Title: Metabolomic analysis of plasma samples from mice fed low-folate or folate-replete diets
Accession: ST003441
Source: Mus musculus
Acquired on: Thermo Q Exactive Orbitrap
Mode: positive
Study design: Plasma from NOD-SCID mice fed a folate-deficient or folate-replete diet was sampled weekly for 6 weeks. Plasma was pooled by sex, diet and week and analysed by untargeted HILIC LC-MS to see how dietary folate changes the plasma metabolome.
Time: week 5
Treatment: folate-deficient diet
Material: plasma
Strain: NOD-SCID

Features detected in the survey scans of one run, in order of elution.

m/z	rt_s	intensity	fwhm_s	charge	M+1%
453.234	459	2.2e5	9	-	-
84.081	459	2.0e5	14	-	-
226.045	460	8.2e5	16	-	-
876.661	460	4.5e5	9	-	-
860.617	460	2.2e5	6	-	-
113.035	460	2.2e5	12	-	-
90.066	460	2.0e5	18	-	-
118.065	461	1.0e6	14	-	-
121.065	461	6.6e5	14	-	-
223.108	461	2.8e5	8	-	-
829.553	461	2.5e5	20	-	-
873.992	461	1.8e5	31	-	-
162.076	461	1.8e5	13	-	-
91.054	462	6.2e5	14	-	-
173.082	462	5.6e5	14	-	-
212.085	462	5.2e5	38	-	-
797.249	462	5.2e5	16	1	60
95.049	462	4.2e5	13	-	-
84.396	462	3.6e5	12	-	-
874.132	462	3.3e5	8	-	-
107.049	462	1.8e5	9	-	-
872.025	463	8.3e5	5	-	-
219.134	463	7.9e5	12	-	-
204.063	463	4.8e5	14	-	-
137.060	463	4.8e5	15	-	-
370.355	463	1.6e5	8	-	-
871.925	465	7.1e5	14	-	-
764.369	465	6.6e5	9	-	-
144.096	465	6.3e5	11	-	-
834.717	465	6.1e5	6	-	-
289.139	465	4.9e5	18	-	-
212.106	465	4.3e5	14	-	-
676.448	465	3.8e5	12	-	-
129.092	465	3.4e5	14	-	-
183.078	465	3.3e5	15	-	-
136.081	465	2.5e5	6	-	-
182.146	465	2.4e5	8	-	-
86.951	465	2.3e5	22	-	-
873.827	466	6.8e5	7	-	-
182.075	466	4.8e5	18	-	-
